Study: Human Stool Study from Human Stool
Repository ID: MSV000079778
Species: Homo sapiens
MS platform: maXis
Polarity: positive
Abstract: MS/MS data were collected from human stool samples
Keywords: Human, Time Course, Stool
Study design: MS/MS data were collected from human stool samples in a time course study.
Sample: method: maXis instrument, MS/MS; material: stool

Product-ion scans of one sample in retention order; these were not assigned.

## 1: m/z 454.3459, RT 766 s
99.9521 2
123.1173 3
128.1100 5
137.1435 2
151.0699 3
165.0932 4
172.0515 15
174.0674 3
174.1138 2
175.1171 2
177.0903 3
187.0659 2
203.1808 2
213.0916 3
214.0918 2
228.1145 2
259.2457 2
305.2823 12
306.2906 3
313.2979 2
327.1914 2
436.3540 3
451.4203 3
452.1314 2
452.3182 5
452.4107 2
452.5112 2
454.3458 100

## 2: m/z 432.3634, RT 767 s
123.0812 8
138.0672 4
150.0699 27
151.0770 100
152.0826 15
163.0755 3
164.0845 4
165.0969 3
175.0780 5
177.0931 9
189.0950 3
191.1083 24
192.1130 5
203.1086 5
205.1245 4
217.1220 3
414.3519 71
415.3559 13
416.3572 3

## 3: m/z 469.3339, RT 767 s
52.0696 6
96.0561 6
106.0723 9
108.0830 6
133.0290 11
141.9949 6
146.9186 6
151.1139 9
162.0954 10
187.0384 100
188.0436 8
188.0705 14
189.0404 10
199.1100 6
199.1857 6
205.0463 10
206.0554 6
259.1799 7
305.1641 7
328.3008 7
331.0101 6
411.3605 6
438.3010 11
439.3090 8
440.3354 8
449.8351 6
466.3431 11
469.3322 27

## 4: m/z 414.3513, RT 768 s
123.0813 8
135.0813 5
147.1190 4
149.0947 3
151.0772 100
152.0807 13
161.1351 4
165.0909 6
173.0982 5
177.0920 10
191.1088 29
205.1278 5
273.2247 5

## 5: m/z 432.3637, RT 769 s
95.0896 4
122.0766 5
123.0848 4
135.0826 4
135.1005 4
138.0661 5
149.0961 4
150.0693 40
151.0776 100
152.0825 23
153.0579 10
163.0786 7
163.1094 5
165.0912 9
173.1015 5
175.0780 7
177.0916 8
189.0946 6
191.1095 33
192.1123 9
203.1103 4
205.1240 7
217.1229 4
221.1631 4
231.1408 6
345.2724 6
414.3532 62
415.3544 19

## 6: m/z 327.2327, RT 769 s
97.1032 14
116.9742 10
126.1040 11
138.1407 14
150.1334 11
158.1208 13
165.0742 13
168.1531 11
169.0797 11
183.9743 12
192.8840 11
197.8780 13
200.9967 11
205.9016 11
209.1373 12
215.8946 11
217.8852 23
220.8676 20
230.8657 20
234.9032 15
248.2423 11
249.2424 11
249.9366 12
263.8952 11
285.2292 12
286.2776 13
325.2197 21
327.2331 100

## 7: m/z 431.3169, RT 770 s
122.0743 6
123.0805 11
135.0824 4
150.0688 40
151.0776 100
152.0826 12
159.0835 7
163.0801 5
164.0848 4
165.0945 6
175.0803 6
177.0925 15
189.0930 6
189.1734 4
191.1067 43
192.1147 3
203.1054 5
205.1248 14
206.1297 4
219.1336 5
229.1231 4
257.1334 3
261.1766 3
371.2892 3
414.2267 4
414.3551 63
415.3558 23
431.3122 17

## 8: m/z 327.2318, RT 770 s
69.9832 11
97.0640 10
97.1031 10
117.9586 11
133.0061 11
138.1090 10
149.1266 10
155.0092 9
161.1747 9
165.1227 9
166.1664 10
170.9964 10
182.1239 11
183.0344 9
184.9812 9
185.1028 15
189.0122 12
206.8924 11
209.0835 11
222.8571 10
243.8828 14
247.0253 10
248.1200 9
267.1711 12
270.2830 12
283.2067 13
325.2108 10
327.2341 100

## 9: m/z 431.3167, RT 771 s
107.0504 5
122.1048 4
123.0803 5
130.1084 4
136.8341 4
137.1365 4
149.0441 5
149.0980 5
149.1412 4
150.0693 21
151.0770 100
152.0831 15
163.0804 4
164.0822 5
164.1203 4
165.0937 10
171.1199 6
175.0804 7
176.0881 5
177.0938 10
191.1095 31
192.1111 4
205.1240 7
215.1852 4
397.3275 4
414.3531 35
415.3559 26
431.3131 10

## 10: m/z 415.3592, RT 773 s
93.0814 3
103.0541 5
107.0894 5
109.1322 3
119.0892 3
123.0849 4
137.0634 5
142.0092 3
147.1196 8
151.0383 3
151.0772 100
152.0800 16
153.0835 4
155.0935 5
161.1327 7
163.1128 4
165.0959 6
173.1002 3
177.0923 7
191.1098 18
192.1108 6
199.1522 3
205.1257 6
206.1207 3
255.2084 8
256.2123 4
273.1830 3
273.2242 7

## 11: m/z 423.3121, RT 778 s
109.1042 25
116.9697 15
119.0814 15
121.1030 23
130.9978 15
140.0086 16
145.0182 20
157.0302 18
165.0916 13
167.0401 15
170.9959 17
175.1513 19
176.9833 19
181.0408 14
184.9846 15
189.0113 20
203.0245 13
211.0271 16
213.0503 12
215.0214 27
219.0343 13
250.1279 11
321.1423 14
361.2878 11
363.2843 18
421.2533 11
421.3078 18
423.3132 100

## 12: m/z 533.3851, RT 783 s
137.0993 3
173.1305 3
223.0588 3
247.1690 3
282.2840 3
326.2141 3
327.6805 3
328.3177 3
379.2638 3
389.3107 10
407.3170 100
408.3183 19
409.3236 7
437.2679 3
531.3671 3
531.4619 4
533.3860 28

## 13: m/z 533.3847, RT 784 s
141.0913 3
147.1208 7
148.0457 3
215.0372 3
234.1993 3
248.0162 4
342.2494 3
348.7781 3
389.2950 5
390.3127 3
391.0518 4
407.1200 3
407.3163 100
408.3193 30
409.3279 12
422.2518 4
533.3837 31

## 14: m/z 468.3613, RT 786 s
95.0883 6
109.1009 6
137.0666 6
148.0797 7
148.1014 6
158.0180 6
160.1163 6
165.0907 16
166.0970 11
173.1277 6
183.1202 8
186.0662 20
190.0946 8
199.0201 5
204.0729 6
205.1204 6
211.0153 6
243.2252 6
287.0342 6
290.2865 6
299.1105 5
302.0398 6
305.2870 23
306.2825 7
390.9618 7
395.2787 6
435.3452 6
468.3601 100

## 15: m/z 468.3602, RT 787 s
78.1097 6
108.0984 7
121.1272 6
122.1070 6
127.0408 5
134.0981 10
142.1205 5
144.0809 8
148.0746 9
160.9980 6
165.0904 5
166.1638 5
167.0191 5
179.0333 5
185.0622 5
186.0678 38
190.0853 9
205.1946 7
251.1016 5
277.8050 5
292.2953 5
303.2654 7
305.2833 22
309.3627 5
438.4117 6
451.3625 5
466.5339 6
468.3602 100

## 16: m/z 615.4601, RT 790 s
100.1150 9
114.0621 9
115.0865 14
133.1023 9
133.1252 10
138.0646 9
145.0979 14
167.0925 9
211.1668 9
217.1958 11
257.1522 12
261.2624 9
277.9704 9
316.9568 9
333.1252 9
335.1636 11
335.2182 31
337.2388 13
339.2542 16
340.2594 9
388.3289 11
429.3027 10
455.3151 9
599.4821 12
601.5093 9
612.4348 10
613.4520 31
615.4591 100

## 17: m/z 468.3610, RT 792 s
107.0888 3
135.1199 2
140.0815 2
153.0263 2
160.0766 8
165.0928 4
186.0665 18
187.0707 3
190.0917 2
195.0661 2
204.0790 2
205.0177 2
227.1123 2
249.1004 2
287.0777 2
305.2834 15
306.2882 4
344.1937 2
361.2060 2
375.1516 2
430.1594 2
449.3622 2
454.3921 2
465.3342 2
465.3867 3
466.3739 2
466.5367 3
468.3607 100

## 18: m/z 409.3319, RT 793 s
97.0305 10
100.1129 14
105.0752 11
112.9988 11
121.1073 18
128.0598 10
128.1071 11
131.0030 14
135.0766 11
137.1357 16
145.1025 11
149.1384 21
179.0915 10
191.1758 10
196.1086 14
197.0769 13
199.0143 10
201.1314 10
217.1575 11
253.1987 11
261.2097 11
271.2342 12
275.1076 11
308.2339 13
341.2828 10
367.2000 13
407.3222 19
409.3296 100

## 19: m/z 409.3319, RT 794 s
91.0556 11
95.0920 9
105.0743 11
108.0878 9
123.9654 12
138.0969 11
144.0770 10
145.1096 12
147.1196 10
149.1335 10
151.1137 11
158.1127 10
169.0285 10
171.0830 11
171.1192 10
177.1574 12
193.0446 12
203.0697 10
209.1336 10
215.1700 10
217.1983 10
249.2352 11
253.1954 14
315.3022 13
337.2917 10
367.3392 10
407.3739 10
409.3319 100

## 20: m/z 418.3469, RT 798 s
95.0835 6
121.0669 14
137.0616 36
137.0821 7
138.0678 22
141.0656 6
150.0703 41
151.0798 15
159.0846 14
161.0643 12
163.0813 8
175.0785 34
177.0927 100
178.0972 27
179.0333 6
179.0688 7
187.1107 6
189.0976 13
191.1078 18
209.1341 8
211.0790 6
261.1330 8
296.1615 8
335.2119 9
349.1960 7
371.2365 8
375.2446 9
416.4264 9

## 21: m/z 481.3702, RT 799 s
109.1010 5
121.1038 5
181.0899 6
195.1111 5
198.0961 5
203.0806 5
221.1660 6
226.1541 5
241.1931 5
242.2438 5
309.2161 5
403.3691 7
418.3460 5
422.3018 5
425.3136 5
427.3205 5
429.3734 5
434.3469 5
437.3555 7
440.3199 11
441.3220 5
452.4995 5
476.1411 5
478.3500 7
479.2301 5
479.3484 6
479.4477 7
481.3686 100

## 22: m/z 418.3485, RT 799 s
107.0882 7
109.1008 7
121.0649 19
121.1084 7
137.0620 36
138.0714 12
146.1031 8
147.0796 7
149.0999 9
150.0713 21
151.0789 12
163.0792 7
171.0757 7
174.0682 7
175.0745 16
177.0923 100
178.0954 11
185.1067 8
188.1551 7
189.1059 7
207.1412 7
239.0800 7
273.2223 8
281.0848 7
337.1942 8
354.2610 7
356.2340 7
416.3346 7

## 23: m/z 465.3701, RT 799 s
96.0815 20
99.0381 18
121.0726 17
130.9874 20
151.0773 18
163.1146 35
165.0939 23
169.0332 19
181.0506 41
185.0015 18
186.9791 19
187.0008 22
187.0324 22
190.0192 18
190.0905 17
205.1349 20
275.1313 21
286.7888 18
303.2664 22
337.1504 18
339.1927 22
341.2007 69
342.2007 24
343.1951 22
403.2855 50
463.3149 49
463.3590 42
465.3705 100

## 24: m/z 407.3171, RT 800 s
101.0760 13
131.0047 18
135.1201 14
139.0036 14
157.1066 23
161.1000 15
167.0175 17
167.0362 42
169.0080 18
170.1202 13
174.9943 15
176.9877 25
179.1064 21
181.0508 15
184.0766 14
185.0134 19
189.0085 20
193.0812 13
195.0637 14
199.0300 26
201.0079 13
203.0184 17
360.3343 13
362.3448 100
363.3482 20
380.3494 26
405.3095 32
407.3131 50

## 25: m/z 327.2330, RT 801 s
94.0812 15
116.9771 17
121.0681 14
123.1173 21
127.0566 13
139.1223 17
146.1054 15
150.1235 15
153.0922 13
171.1198 14
192.1886 18
192.8710 16
201.1825 14
203.8869 15
204.8474 16
220.8832 22
227.1565 13
234.1206 16
243.8844 17
246.8861 14
256.2676 18
259.8914 14
261.8959 15
265.1604 14
285.2811 14
309.2019 13
325.2259 19
327.2336 100

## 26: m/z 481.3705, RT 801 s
122.1070 13
135.1119 10
136.1282 10
137.0614 17
151.0748 10
156.0280 10
165.1635 11
184.9027 11
200.9796 11
201.1656 10
201.9727 10
203.1864 10
206.1296 11
207.1297 10
209.0911 10
257.1620 12
260.1158 10
272.8379 10
279.2348 11
333.2852 10
342.2573 12
386.6585 10
413.2617 11
441.7603 10
448.3776 11
463.4571 11
479.3503 32
481.3667 100

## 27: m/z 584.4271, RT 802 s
107.0861 8
119.0857 10
133.1022 8
143.0887 9
145.0664 6
145.1012 15
158.1114 7
160.0899 30
161.0970 10
163.1140 7
169.1031 10
175.1453 7
185.1336 11
197.1349 19
198.1391 6
201.1665 7
203.1437 6
209.1348 6
211.1545 8
223.1492 6
227.1245 6
233.1531 6
286.1339 22
287.1376 10
288.1494 10
299.1414 100
300.1449 18
301.1565 23

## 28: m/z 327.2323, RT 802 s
98.9589 8
103.0807 13
105.0715 7
135.0841 8
171.1223 8
177.1631 8
178.1593 9
185.1324 9
205.1660 9
207.1209 9
210.8874 12
211.1020 8
220.8725 8
224.2450 8
231.1191 8
238.8768 11
243.8906 15
246.2415 8
246.9126 8
256.2685 16
262.8896 9
267.1936 9
267.2488 12
270.8974 8
284.3044 14
285.2782 13
325.2200 10
327.2294 100

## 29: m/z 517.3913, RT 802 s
136.1141 10
138.0901 3
151.0771 3
160.0761 7
186.1127 3
207.1238 3
239.1669 3
246.2166 3
265.1990 3
271.2018 3
303.2294 3
311.1586 3
356.3329 15
357.3354 7
358.3164 3
360.3285 3
363.2663 3
370.3484 11
371.3549 5
373.2717 3
379.6895 3
422.4687 3
430.1640 3
436.0714 3
514.5561 4
515.3588 4
515.4094 4
517.3917 100

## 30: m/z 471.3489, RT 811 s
141.0538 13
149.0975 15
157.1074 16
169.0563 13
172.9997 15
174.0943 13
187.0306 14
189.0695 12
189.1297 12
190.0819 13
191.0728 13
242.2532 12
256.0984 12
268.1271 13
271.1823 12
298.2932 15
317.2863 13
327.7526 16
361.1859 14
364.2675 12
372.2818 12
405.3715 14
408.4790 14
425.2396 12
468.4301 13
469.3554 17
469.3656 21
471.3475 100
